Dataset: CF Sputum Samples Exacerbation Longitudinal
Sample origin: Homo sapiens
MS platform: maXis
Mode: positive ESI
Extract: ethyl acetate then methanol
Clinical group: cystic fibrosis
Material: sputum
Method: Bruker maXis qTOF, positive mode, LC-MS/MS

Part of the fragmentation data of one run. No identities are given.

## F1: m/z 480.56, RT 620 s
{"moz": [480.56, 480.62, 351.96, 295.15, 158.96, 140.96, 480.84, 267.07, 478.28, 239.02, 311.13, 480.49, 237.11, 242.28, 360.97, 480.66, 478.55, 257.30, 450.46, 477.58, 162.94, 259.12, 430.85, 475.80, 240.92, 461.28, 257.04, 228.27],
 "intensity": [999, 53, 49, 48, 45, 42, 39, 38, 36, 35, 35, 35, 34, 33, 33, 33, 32, 30, 30, 30, 29, 28, 28, 28, 26, 26, 23, 22]}

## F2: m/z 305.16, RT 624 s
{"moz": [305.16, 91.06, 92.06, 213.24, 303.14, 305.20, 212.25, 129.99, 304.81, 305.32, 291.18, 236.05, 212.34, 117.42],
 "intensity": [999, 470, 432, 432, 425, 410, 380, 343, 306, 306, 283, 268, 97, 45]}

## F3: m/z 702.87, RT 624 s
{"moz": [226.95, 339.29, 362.93, 337.28, 294.94, 184.08, 227.96, 363.93, 158.97, 244.92, 561.54, 139.12, 430.91, 135.01, 348.18, 364.27, 642.63, 176.07, 266.27, 420.87, 421.30, 539.84, 560.54, 253.11, 121.11, 265.25, 280.25, 425.31],
 "intensity": [999, 358, 333, 252, 180, 168, 158, 124, 116, 85, 77, 75, 74, 67, 67, 66, 62, 61, 60, 60, 60, 60, 60, 59, 56, 56, 55, 55]}

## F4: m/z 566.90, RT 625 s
{"moz": [226.95, 158.97, 564.63, 533.35, 323.89, 566.96, 256.05, 563.86, 226.02, 259.12, 277.21, 329.17, 565.28, 282.29, 160.97, 498.38, 140.15, 228.95, 244.97, 312.34, 200.96, 227.97, 432.84, 226.77, 276.93, 299.30, 340.88, 425.23],
 "intensity": [999, 528, 104, 101, 91, 91, 85, 81, 75, 75, 73, 73, 73, 72, 70, 70, 69, 68, 68, 66, 65, 65, 65, 64, 64, 64, 62, 62]}

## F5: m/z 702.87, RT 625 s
{"moz": [226.95, 362.93, 337.28, 339.29, 340.29, 294.94, 184.07, 430.92, 158.97, 109.10, 364.26, 280.28, 94.07, 266.28, 160.97, 269.08, 301.25, 263.24, 353.08, 439.29, 167.11, 144.01, 314.28, 588.33, 265.98, 279.27, 600.83, 111.12],
 "intensity": [999, 325, 287, 247, 175, 139, 137, 132, 118, 110, 84, 78, 76, 71, 70, 70, 69, 68, 65, 63, 62, 61, 61, 61, 60, 60, 57, 55]}

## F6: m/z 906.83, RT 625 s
{"moz": [430.92, 362.93, 498.91, 226.95, 771.52, 294.94, 454.91, 770.84, 265.95, 712.52, 432.91, 146.98, 352.91, 381.29, 355.09, 819.66, 431.43, 431.95, 543.21, 723.82, 336.92, 537.37, 634.89, 722.78, 842.67, 688.28, 465.13, 502.89],
 "intensity": [999, 970, 590, 429, 409, 400, 356, 292, 288, 273, 268, 263, 258, 258, 253, 253, 249, 249, 249, 244, 239, 239, 234, 234, 234, 229, 224, 224]}

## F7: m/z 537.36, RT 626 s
{"moz": [200.95, 226.96, 336.94, 537.62, 265.97, 497.28, 266.98, 535.34, 330.90, 141.09, 197.97, 535.55, 537.37, 369.88, 400.88, 534.37, 265.00, 268.10, 354.95, 366.93, 333.98, 404.92, 163.15, 416.90, 90.98, 534.58, 129.99, 437.89],
 "intensity": [999, 772, 713, 605, 556, 356, 308, 292, 286, 259, 254, 254, 254, 248, 248, 243, 238, 238, 238, 238, 216, 216, 205, 200, 189, 184, 173, 167]}

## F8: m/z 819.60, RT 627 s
{"moz": [819.60, 754.55, 226.95, 362.94, 268.96, 135.01, 624.82, 504.90, 666.84, 258.92, 374.99, 760.81, 158.97, 401.23, 407.20, 769.48, 221.08, 265.96, 406.20, 763.56, 465.22, 773.50, 816.59, 272.99, 568.88, 197.97, 678.69, 415.26],
 "intensity": [999, 242, 239, 237, 180, 161, 156, 148, 143, 140, 138, 138, 135, 135, 135, 135, 133, 133, 133, 133, 130, 130, 130, 127, 127, 125, 125, 122]}

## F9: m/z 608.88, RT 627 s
{"moz": [200.95, 282.31, 226.96, 158.96, 336.92, 265.97, 336.94, 338.94, 608.68, 268.96, 425.23, 197.97, 266.97, 568.63, 323.25, 129.99, 404.91, 539.58, 283.32, 480.35, 576.38, 135.00, 606.44, 608.56, 268.94, 574.42, 216.93, 370.87],
 "intensity": [999, 369, 298, 289, 267, 264, 245, 239, 223, 199, 192, 189, 183, 183, 177, 168, 168, 164, 155, 155, 155, 149, 146, 146, 140, 140, 136, 136]}

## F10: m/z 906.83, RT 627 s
{"moz": [430.92, 362.93, 226.96, 498.91, 566.90, 432.92, 184.08, 771.52, 770.53, 158.97, 867.77, 617.88, 502.87, 869.57, 615.91, 746.85, 775.77, 773.52, 796.25, 200.96, 634.90, 750.81, 431.90, 900.66, 808.58, 499.92, 647.61, 568.94],
 "intensity": [999, 772, 513, 495, 366, 317, 294, 294, 290, 285, 263, 250, 241, 227, 223, 219, 219, 214, 214, 210, 210, 210, 205, 205, 196, 192, 192, 187]}

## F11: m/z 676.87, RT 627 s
{"moz": [200.95, 336.93, 270.98, 362.92, 227.96, 548.82, 409.17, 309.20, 491.35, 226.96, 584.40, 473.17, 405.01, 381.30, 266.97, 606.91, 364.20, 426.00, 642.93, 676.49, 198.98, 265.97, 320.15, 322.30, 329.18, 545.15, 270.62, 365.02],
 "intensity": [999, 388, 254, 210, 191, 191, 179, 169, 169, 166, 163, 157, 153, 147, 141, 141, 138, 138, 135, 135, 128, 128, 128, 128, 128, 128, 125, 122]}

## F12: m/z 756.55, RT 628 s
{"moz": [184.08, 756.55, 150.13, 226.95, 135.00, 558.84, 549.49, 362.28, 271.11, 174.94, 320.15, 696.53, 695.47, 487.83, 499.30, 713.36, 338.17, 243.95, 310.02, 393.30, 619.49, 129.98, 611.55, 756.66, 430.93, 686.49, 105.05, 498.84],
 "intensity": [999, 992, 431, 184, 146, 104, 96, 93, 87, 81, 81, 81, 79, 77, 77, 77, 76, 75, 73, 73, 73, 72, 72, 72, 71, 71, 69, 69]}
